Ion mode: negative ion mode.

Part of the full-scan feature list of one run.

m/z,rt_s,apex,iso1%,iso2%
137.007,357,4.9e1,-,-
430.109,358,4.6e1,-,-
575.012,360,3.7e1,-,-
476.099,360,1.3e3,23,18
492.095,360,8.0e2,24,21
591.012,360,3.8e1,-,-
353.103,361,6.8e1,-,-
341.103,361,3.8e1,-,-
592.173,372,4.6e1,-,-
519.313,378,8.0e1,-,-
640.100,382,5.6e1,-,-
623.186,390,4.4e1,-,-
444.131,401,9.3e1,-,-
116.926,410,9.6e1,-,-
137.007,410,5.6e1,-,-
137.007,449,4.9e1,-,-
115.919,472,3.8e1,-,-
563.099,480,3.5e1,-,-
137.006,496,3.8e1,-,-
137.007,499,4.3e1,-,-
115.919,505,4.4e1,-,-
530.085,537,1.5e2,28,-
125.872,551,3.5e1,-,-
137.008,558,4.3e1,-,-
115.919,580,5.1e1,-,-
115.921,587,4.3e1,-,-
125.872,587,4.3e1,-,-
115.919,608,4.9e1,-,-
125.872,627,3.9e1,-,-
127.870,630,3.5e1,-,-
115.917,634,4.7e1,-,-
115.921,646,5.1e1,-,-
137.008,648,3.5e1,-,-
137.005,661,3.6e1,-,-
197.809,672,3.7e1,-,-
137.008,674,3.5e1,-,-
115.920,680,5.8e1,-,-
100.933,680,3.6e1,-,-
197.807,681,3.9e1,-,-
265.145,690,6.6e1,-,-
265.142,692,5.5e1,-,-
137.007,695,3.6e1,-,-
265.148,700,5.6e1,-,-
197.807,706,3.9e1,-,-
265.149,711,4.9e1,-,-
137.009,742,3.5e1,-,-
197.808,749,3.6e1,-,-
311.169,759,4.8e1,-,-
311.167,771,4.8e1,-,-
100.931,776,4.2e1,-,-
311.167,778,4.2e1,-,-
100.928,783,3.9e1,-,-
485.278,787,7.1e1,-,-
485.271,792,7.1e1,-,-
100.931,793,4.7e1,-,-
405.265,798,3.6e1,-,-
170.834,799,3.8e1,-,-
170.835,803,3.6e1,-,-
134.892,806,3.9e1,-,-
134.895,812,3.6e1,-,-
134.891,818,4.3e1,-,-
485.273,821,5.2e1,-,-
134.893,829,4.6e1,-,-
170.830,829,3.5e1,-,-
485.282,833,3.9e1,-,-
170.835,846,3.6e1,-,-
170.831,851,3.7e1,-,-
325.183,853,4.2e1,-,-
325.184,859,3.6e1,-,-
325.179,863,4.6e1,-,-
134.893,869,5.8e1,14,-
325.181,874,4.6e1,-,-
325.185,882,4.2e1,-,-
325.178,886,4.4e1,-,-
325.178,892,4.1e1,-,-
200.852,899,4.6e1,-,-
144.921,903,4.5e1,-,-
707.461,904,3.6e1,-,-
136.890,906,3.7e1,-,-
325.178,907,3.8e1,-,-
144.919,910,5.1e1,-,-
117.927,912,6.7e1,-,-
216.851,912,5.1e1,-,-
101.931,912,3.7e1,-,-
144.922,913,4.4e1,-,-
395.254,914,4.5e1,-,-
174.860,914,3.5e1,-,-
707.449,915,3.8e1,-,-
216.846,916,4.6e1,-,-
101.930,918,3.7e1,-,-
457.312,922,3.5e1,-,-
114.933,923,4.1e1,-,-
325.180,923,3.5e1,-,-
144.920,924,5.0e1,-,-
117.925,925,8.6e1,-,-
293.175,926,4.4e1,-,-
134.893,928,9.8e1,14,40
707.451,928,3.8e1,-,-
216.850,930,5.9e1,-,-
116.922,931,3.6e2,-,-
101.933,931,4.0e1,-,-
113.926,932,3.7e1,-,-
118.924,934,4.3e1,-,-
144.923,937,3.6e1,-,-
112.984,938,4.1e1,-,-
707.448,939,3.8e1,-,-
125.927,939,4.9e1,-,-
381.280,939,3.5e1,-,-
199.849,943,8.5e1,-,-
117.925,944,8.3e1,-,-
144.921,945,4.8e1,-,-
325.175,949,3.7e1,-,-
199.846,950,8.4e1,-,-
355.153,950,6.4e1,-,-
125.929,950,4.5e1,-,-
216.850,951,3.9e1,-,-
125.925,951,3.8e1,-,-
406.266,951,4.1e1,-,-
101.931,954,5.9e1,-,-
467.309,957,1.5e2,-,-
199.849,957,8.5e1,-,-
136.889,962,3.7e1,-,-
234.820,962,3.5e1,-,-
655.485,967,4.5e1,-,-
125.927,967,4.2e1,-,-
655.500,971,3.8e1,-,-
481.333,972,4.1e1,-,-
199.848,972,8.4e1,-,-
481.326,972,4.2e1,-,-
136.891,973,4.3e1,-,-
234.815,974,3.7e1,-,-
200.854,975,1.1e2,-,-
197.806,975,4.1e1,-,-
741.413,979,6.6e1,-,-
683.492,980,2.4e2,51,-
495.335,981,4.2e1,38,-
136.890,981,4.0e1,-,-
113.924,982,4.2e1,-,-
117.923,983,6.5e1,-,-
572.421,984,3.5e2,37,-
423.322,986,6.6e1,-,-
495.305,986,2.0e2,36,-
136.888,986,4.3e1,-,-
757.411,988,4.2e1,-,-
197.805,988,3.6e1,-,-
200.856,988,9.3e1,-,-
406.262,989,3.9e1,-,-
523.336,991,6.5e1,-,-
523.345,992,5.3e1,-,-
200.853,992,1.1e2,-,-
451.311,995,8.0e2,34,-
113.923,995,3.9e1,-,-
713.471,997,4.5e1,-,-
572.427,998,5.8e1,-,-
683.495,998,4.7e1,-,-
234.817,999,3.5e1,-,-
199.848,1002,7.3e1,-,-
572.417,1002,4.2e1,-,-
101.927,1004,3.7e1,-,-
144.921,1008,3.9e1,-,-
697.503,1011,5.1e1,-,-
465.319,1011,3.6e1,-,-
437.333,1015,5.0e2,35,-
683.484,1015,3.6e1,-,-
791.486,1019,9.6e1,48,-
218.826,1019,4.2e1,-,-
683.497,1019,3.6e1,-,-
234.817,1020,5.2e1,-,-
495.338,1022,1.2e2,-,-
101.930,1022,6.2e1,-,-
572.422,1022,4.2e1,-,-
135.893,1022,4.2e1,-,-
466.331,1023,5.4e2,26,-
117.921,1023,5.9e1,-,-
452.403,1024,4.3e1,-,-
406.266,1024,4.1e1,-,-
218.821,1024,7.4e1,26,38
479.309,1025,1.9e2,44,-
200.854,1025,1.3e2,-,-
100.930,1025,2.6e2,-,-
199.849,1025,1.1e2,-,-
201.856,1025,3.7e1,-,-
234.819,1026,7.1e1,-,-
697.503,1026,7.0e1,-,-
481.323,1029,3.7e2,37,11
144.921,1029,6.5e1,-,-
113.925,1031,4.9e1,-,-
451.346,1031,6.2e2,34,-
117.922,1031,6.2e1,-,-
115.914,1033,4.7e2,-,-
527.431,1033,3.6e1,-,-
234.816,1035,8.1e1,22,39
406.269,1035,4.5e1,-,-
669.515,1036,2.4e2,49,18
479.340,1036,1.0e2,-,-
480.353,1036,4.4e1,-,-
112.983,1037,1.3e2,-,-
697.496,1038,4.4e1,-,-
406.263,1041,4.6e1,-,-
201.856,1041,3.8e1,-,-
681.515,1042,5.4e1,31,-
699.481,1043,5.6e1,40,-
113.924,1043,4.7e1,-,-
697.503,1044,7.3e1,-,-
465.324,1045,5.8e1,-,-
117.920,1045,5.4e1,-,-
669.505,1046,3.6e1,-,-
136.890,1046,1.4e2,-,-
467.311,1046,6.7e1,47,-
451.330,1046,5.0e1,-,-
683.502,1046,3.5e1,-,-
699.492,1047,3.9e1,-,-
135.894,1048,5.0e1,-,-
695.529,1052,4.3e1,-,-
134.891,1052,2.9e2,-,-
234.817,1054,7.2e1,-,-
113.923,1054,4.6e1,-,-
669.481,1056,1.3e2,-,-
123.902,1056,7.3e1,-,-
225.798,1056,4.3e1,-,-
114.934,1056,6.7e1,-,-
144.922,1057,7.3e1,-,-
223.798,1057,5.0e1,-,-
125.900,1057,4.6e1,-,-
405.261,1058,2.4e2,23,-
132.868,1059,4.3e1,-,-
134.860,1059,4.1e1,-,-
465.330,1059,4.9e1,-,-
485.271,1060,4.2e1,-,-
719.464,1062,4.0e1,-,-
697.470,1062,2.4e2,53,21
719.451,1063,3.7e1,59,-
144.919,1064,5.4e1,-,-
136.888,1066,1.0e2,-,-
200.855,1067,8.1e1,-,-
144.922,1067,6.9e1,-,-
102.909,1069,4.4e2,-,-
146.899,1069,4.2e2,-,-
104.909,1069,3.3e2,-,-
114.937,1069,2.7e2,-,-
157.929,1069,1.3e2,-,-
691.604,1069,1.2e2,-,-
636.621,1069,9.1e1,-,-
180.858,1070,6.8e2,-,-
182.857,1070,4.8e2,-,-
136.868,1070,4.6e2,-,-
138.868,1070,3.5e2,-,-
689.593,1070,1.3e2,-,-
145.929,1070,8.4e1,-,-
174.827,1070,2.6e2,-,-
170.832,1071,3.5e2,-,-
172.830,1071,3.0e2,-,-
168.834,1071,2.4e2,-,-
115.918,1071,1.2e2,-,-
116.924,1072,2.5e2,-,-
127.869,1072,1.4e2,-,-
206.823,1072,7.5e1,-,-
208.826,1072,4.4e1,-,-
166.832,1072,7.6e1,-,-
164.832,1073,4.2e2,-,-
201.799,1073,2.7e2,-,-
134.892,1073,2.1e2,-,-
241.794,1073,1.4e2,19,64
158.844,1073,1.3e2,-,-
302.709,1073,5.2e1,-,-
163.843,1073,5.0e1,-,-
314.727,1073,6.5e1,-,-
267.738,1073,5.5e1,-,-
141.868,1074,6.5e1,-,-
279.760,1074,5.3e1,-,-
143.866,1074,4.8e1,-,-
125.871,1074,1.8e2,-,-
128.877,1074,6.7e1,-,-
287.791,1075,5.0e1,-,-
126.880,1075,1.0e2,-,-
207.831,1075,6.3e1,-,-
170.868,1075,4.2e1,-,-
253.833,1076,5.3e1,-,-
136.871,1076,4.6e1,-,-
180.897,1077,7.8e1,-,-
136.907,1077,7.5e1,-,-
172.864,1077,5.0e1,-,-
145.929,1077,4.7e1,-,-
218.865,1077,5.8e1,-,-
173.868,1078,8.9e1,-,-
352.842,1078,6.3e1,-,-
469.770,1078,6.2e1,-,-
560.671,1078,4.3e1,-,-
103.918,1078,3.5e1,-,-
102.947,1078,1.6e2,-,-
217.858,1078,8.3e1,-,-
297.823,1078,6.5e1,-,-
174.876,1078,5.8e1,-,-
424.774,1078,4.5e1,-,-
453.777,1079,6.5e1,-,-
541.702,1079,5.7e1,-,-
379.778,1079,4.4e1,-,-
537.711,1079,4.1e1,-,-
307.852,1079,1.2e2,-,-
100.932,1080,3.8e1,-,-
173.869,1080,9.2e1,-,-
716.628,1080,4.7e1,-,-
336.854,1080,4.5e1,-,-
190.925,1081,1.4e2,9,-
570.703,1081,8.3e1,-,-
352.851,1081,5.5e1,-,-
716.641,1081,4.4e1,-,-
146.936,1081,1.2e2,-,-
263.863,1081,1.1e2,-,-
218.864,1081,8.1e1,-,-
671.626,1082,4.0e1,-,-
525.702,1083,5.2e1,21,-
364.789,1085,3.8e1,-,-
424.784,1085,3.9e1,-,-
615.692,1086,3.8e1,-,-
263.864,1091,7.3e1,15,-
137.004,1095,5.6e1,-,-
190.922,1107,3.9e1,-,-
137.007,1113,5.9e1,-,-
